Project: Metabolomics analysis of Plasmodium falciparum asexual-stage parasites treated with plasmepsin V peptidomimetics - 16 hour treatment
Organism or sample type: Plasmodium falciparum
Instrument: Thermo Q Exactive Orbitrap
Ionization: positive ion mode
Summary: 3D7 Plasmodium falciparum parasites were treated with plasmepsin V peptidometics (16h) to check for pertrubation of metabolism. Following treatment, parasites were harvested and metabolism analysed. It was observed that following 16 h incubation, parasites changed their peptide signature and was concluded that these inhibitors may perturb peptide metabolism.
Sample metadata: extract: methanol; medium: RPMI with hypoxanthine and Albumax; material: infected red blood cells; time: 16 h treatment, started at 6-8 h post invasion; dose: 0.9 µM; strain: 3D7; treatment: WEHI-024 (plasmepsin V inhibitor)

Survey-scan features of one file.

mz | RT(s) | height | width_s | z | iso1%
254.092 | 1448 | 8.7e4 | 28 | - | -
175.098 | 1450 | 6.3e4 | 20 | - | -
175.145 | 1451 | 8.2e4 | 7 | - | -
175.094 | 1456 | 4.4e4 | 12 | - | -
303.928 | 1549 | 5.0e4 | 232 | - | -
159.117 | 1558 | 3.8e4 | 216 | - | -
277.949 | 1579 | 5.4e4 | 152 | - | -
259.939 | 1588 | 4.3e4 | 267 | - | -
177.091 | 1601 | 5.8e4 | 227 | - | -
222.911 | 1602 | 3.7e4 | 159 | - | -
130.933 | 1607 | 1.1e5 | 267 | - | -
204.901 | 1607 | 9.3e4 | 155 | - | -
321.939 | 1614 | 9.2e4 | 181 | - | -
116.002 | 1615 | 4.7e4 | 361 | - | -
212.087 | 1627 | 5.1e4 | 16 | - | -
281.921 | 1627 | 5.0e4 | 39 | - | -
236.897 | 1631 | 8.9e4 | 13 | - | -
137.984 | 1631 | 4.0e4 | 25 | - | -
302.868 | 1633 | 7.7e4 | 12 | - | -
96.957 | 1634 | 5.6e4 | 20 | - | -
162.929 | 1635 | 1.8e5 | 20 | - | -
320.879 | 1635 | 4.4e4 | 12 | - | -
268.893 | 1636 | 2.6e5 | 15 | 1 | 2
202.921 | 1636 | 2.3e5 | 18 | - | -
368.840 | 1636 | 5.5e4 | 11 | - | -
386.851 | 1636 | 3.6e4 | 12 | - | -
434.812 | 1638 | 7.1e4 | 11 | - | -
474.804 | 1638 | 5.9e4 | 12 | - | -
352.875 | 1639 | 6.2e4 | 14 | - | -
334.864 | 1640 | 6.4e4 | 12 | - | -
540.777 | 1640 | 4.4e4 | 10 | - | -
374.857 | 1641 | 1.3e5 | 13 | - | -
175.119 | 1641 | 5.4e4 | 23 | - | -
308.885 | 1642 | 1.4e5 | 13 | - | -
414.850 | 1642 | 5.9e4 | 11 | - | -
418.847 | 1642 | 5.0e4 | 12 | - | -
480.819 | 1642 | 4.2e4 | 11 | - | -
546.793 | 1643 | 6.5e4 | 11 | - | -
252.928 | 1643 | 5.9e4 | 11 | - | -
440.829 | 1644 | 6.1e4 | 13 | - | -
387.847 | 1644 | 3.6e4 | 9 | - | -
337.873 | 1645 | 3.6e4 | 10 | - | -
183.065 | 1646 | 1.2e5 | 11 | - | -
277.179 | 1646 | 7.0e4 | 22 | 1 | 16
312.216 | 1647 | 8.1e4 | 11 | 1 | 25
165.055 | 1648 | 9.0e4 | 12 | - | -
317.172 | 1648 | 6.9e4 | 19 | - | -
221.117 | 1649 | 7.6e4 | 11 | - | -
203.107 | 1649 | 5.3e4 | 12 | - | -
459.272 | 1649 | 5.0e4 | 10 | - | -
238.143 | 1649 | 3.6e4 | 12 | - | -
257.152 | 1650 | 6.4e4 | 11 | - | -
552.813 | 1650 | 6.3e4 | 8 | - | -
526.373 | 1651 | 1.9e5 | 7 | - | -
251.164 | 1651 | 9.4e4 | 224 | - | -
213.185 | 1651 | 7.3e4 | 5 | - | -
302.565 | 1651 | 5.8e4 | 3 | - | -
415.245 | 1651 | 5.6e4 | 7 | - | -
244.190 | 1651 | 5.3e4 | 12 | - | -
218.183 | 1651 | 5.0e4 | 10 | - | -
332.279 | 1651 | 4.7e4 | 12 | - | -
230.174 | 1651 | 4.6e4 | 3 | - | -
350.266 | 1651 | 4.6e4 | 7 | - | -
171.138 | 1651 | 4.5e4 | 6 | - | -
412.795 | 1652 | 9.5e4 | 11 | - | -
200.173 | 1652 | 8.3e4 | 11 | - | -
262.237 | 1652 | 6.9e4 | 11 | - | -
382.779 | 1652 | 5.7e4 | 5 | - | -
267.195 | 1652 | 5.1e4 | 5 | - | -
98.984 | 1652 | 3.6e4 | 9 | - | -
324.216 | 1653 | 2.0e5 | 20 | 1 | 18
413.288 | 1653 | 1.3e5 | 10 | - | -
305.250 | 1653 | 9.1e4 | 5 | - | -
616.176 | 1653 | 6.0e4 | 6 | - | -
330.008 | 1653 | 5.1e4 | 11 | - | -
526.881 | 1654 | 2.1e5 | 31 | - | -
239.127 | 1654 | 1.6e5 | 32 | - | -
453.429 | 1654 | 1.5e5 | 6 | - | -
191.179 | 1654 | 1.2e5 | 10 | - | -
428.890 | 1654 | 8.6e4 | 8 | - | -
724.569 | 1654 | 7.1e4 | 12 | - | -
222.148 | 1654 | 4.0e4 | 7 | - | -
424.864 | 1654 | 4.0e4 | 10 | - | -
225.148 | 1654 | 3.9e4 | 8 | - | -
135.117 | 1654 | 3.8e4 | 11 | - | -
161.096 | 1655 | 1.9e5 | 138 | - | -
340.315 | 1655 | 1.1e5 | 4 | - | -
240.159 | 1655 | 8.6e4 | 7 | - | -
239.200 | 1655 | 4.0e4 | 8 | - | -
446.845 | 1656 | 1.4e5 | 8 | - | -
308.568 | 1656 | 4.4e4 | 10 | - | -
257.190 | 1656 | 4.0e4 | 5 | - | -
223.096 | 1657 | 3.9e5 | 25 | 1 | 15
179.106 | 1657 | 1.8e5 | 302 | - | -
151.096 | 1657 | 7.4e4 | 8 | - | -
180.102 | 1657 | 6.9e4 | 8 | - | -
486.866 | 1657 | 6.8e4 | 12 | - | -
328.011 | 1657 | 6.4e4 | 11 | - | -
248.162 | 1657 | 5.6e4 | 13 | - | -
453.594 | 1657 | 4.6e4 | 7 | - | -
337.212 | 1657 | 3.7e4 | 7 | - | -
214.090 | 1657 | 2.8e5 | 29 | - | -
380.875 | 1657 | 1.2e5 | 16 | - | -
632.847 | 1657 | 1.2e5 | 14 | - | -
358.917 | 1657 | 1.1e5 | 4 | - | -
286.958 | 1657 | 8.9e4 | 15 | - | -
654.828 | 1657 | 8.0e4 | 6 | - | -
610.865 | 1657 | 7.7e4 | 5 | - | -
211.169 | 1657 | 7.0e4 | 11 | - | -
296.918 | 1658 | 2.0e5 | 11 | - | -
259.190 | 1658 | 1.1e5 | 5 | - | -
570.846 | 1658 | 9.3e4 | 5 | - | -
332.258 | 1658 | 9.1e4 | 7 | - | -
185.042 | 1658 | 3.7e4 | 8 | - | -
280.162 | 1659 | 3.2e5 | 25 | - | -
209.154 | 1659 | 2.7e5 | 9 | - | -
800.811 | 1659 | 1.0e5 | 9 | - | -
246.170 | 1659 | 8.8e4 | 7 | - | -
234.206 | 1659 | 4.1e4 | 11 | - | -
167.034 | 1660 | 2.0e5 | 7 | - | -
242.175 | 1660 | 1.4e5 | 26 | - | -
172.133 | 1660 | 3.6e4 | 11 | - | -
171.113 | 1661 | 1.4e5 | 17 | - | -
163.075 | 1661 | 1.3e5 | 20 | - | -
212.164 | 1661 | 1.2e5 | 12 | - | -
159.112 | 1661 | 1.1e5 | 7 | - | -
253.191 | 1661 | 1.0e5 | 14 | - | -
131.118 | 1661 | 5.4e4 | 9 | - | -
171.149 | 1662 | 1.9e5 | 33 | - | -
526.372 | 1662 | 1.7e5 | 4 | - | -
288.253 | 1662 | 1.2e5 | 15 | - | -
145.097 | 1662 | 4.9e4 | 8 | - | -
227.212 | 1663 | 2.2e5 | 14 | - | -
227.132 | 1663 | 2.1e5 | 7 | - | -
499.404 | 1663 | 1.8e5 | 23 | - | -
294.206 | 1663 | 1.7e5 | 21 | - | -
209.190 | 1663 | 1.4e5 | 9 | - | -
435.331 | 1663 | 1.3e5 | 9 | - | -
214.180 | 1663 | 9.4e4 | 7 | - | -
208.169 | 1663 | 8.2e4 | 17 | - | -
193.142 | 1664 | 3.6e5 | 11 | - | -
453.447 | 1664 | 3.3e5 | 7 | - | -
340.326 | 1664 | 3.1e5 | 7 | - | -
177.054 | 1664 | 2.3e5 | 8 | - | -
498.341 | 1664 | 1.7e5 | 18 | - | -
432.885 | 1664 | 1.7e5 | 17 | - | -
290.186 | 1664 | 1.5e5 | 13 | - | -
326.281 | 1664 | 7.5e4 | 8 | - | -
284.961 | 1664 | 7.2e4 | 9 | - | -
365.205 | 1664 | 6.3e4 | 10 | - | -
716.829 | 1665 | 1.7e5 | 13 | - | -
277.730 | 1665 | 1.3e5 | 10 | - | -
235.118 | 1665 | 8.0e4 | 7 | - | -
135.101 | 1665 | 7.8e4 | 8 | - | -
343.153 | 1665 | 7.3e4 | 8 | - | -
183.101 | 1665 | 5.8e4 | 11 | - | -
430.887 | 1666 | 2.1e5 | 4 | - | -
383.216 | 1666 | 2.0e5 | 26 | - | -
200.074 | 1666 | 2.0e5 | 4 | - | -
194.154 | 1666 | 1.8e5 | 21 | - | -
449.911 | 1666 | 1.7e5 | 5 | - | -
235.169 | 1666 | 8.3e4 | 8 | - | -
273.236 | 1666 | 7.2e4 | 18 | - | -
156.102 | 1666 | 6.6e4 | 8 | - | -
129.127 | 1667 | 2.3e5 | 27 | - | -
173.081 | 1667 | 2.2e5 | 25 | - | -
205.086 | 1667 | 2.1e5 | 20 | - | -
316.285 | 1667 | 1.7e5 | 6 | - | -
360.181 | 1667 | 1.7e5 | 12 | - | -
153.127 | 1667 | 1.6e5 | 14 | - | -
195.138 | 1667 | 1.6e5 | 8 | - | -
231.250 | 1667 | 7.1e4 | 10 | - | -
113.585 | 1667 | 4.7e4 | 10 | - | -
142.122 | 1668 | 3.0e5 | 12 | - | -
111.117 | 1668 | 2.8e5 | 20 | - | -
210.148 | 1668 | 1.1e5 | 11 | - | -
181.122 | 1668 | 6.1e4 | 15 | - | -
349.766 | 1669 | 2.7e5 | 28 | - | -
331.001 | 1669 | 2.3e5 | 27 | - | -
447.915 | 1669 | 2.0e5 | 7 | - | -
215.165 | 1669 | 1.2e5 | 11 | - | -
227.265 | 1669 | 8.9e4 | 12 | - | -
226.180 | 1670 | 3.1e5 | 20 | - | -
619.478 | 1670 | 2.8e5 | 18 | - | -
313.143 | 1670 | 1.3e5 | 22 | - | -
400.244 | 1671 | 3.2e5 | 21 | - | -
244.227 | 1671 | 2.5e5 | 11 | - | -
250.161 | 1671 | 1.3e5 | 6 | - | -
397.283 | 1671 | 1.1e5 | 10 | - | -
143.118 | 1671 | 9.9e4 | 18 | - | -
268.190 | 1671 | 2.6e5 | 318 | - | -
262.164 | 1672 | 3.1e5 | 9 | - | -
177.127 | 1672 | 2.4e5 | 14 | - | -
191.164 | 1672 | 2.3e5 | 25 | - | -
239.162 | 1672 | 2.3e5 | 19 | - | -
129.102 | 1672 | 1.6e5 | 20 | - | -
405.198 | 1673 | 3.4e5 | 7 | - | -
287.221 | 1673 | 1.4e5 | 12 | - | -
266.232 | 1674 | 3.2e5 | 7 | - | -
394.313 | 1674 | 2.3e5 | 7 | - | -
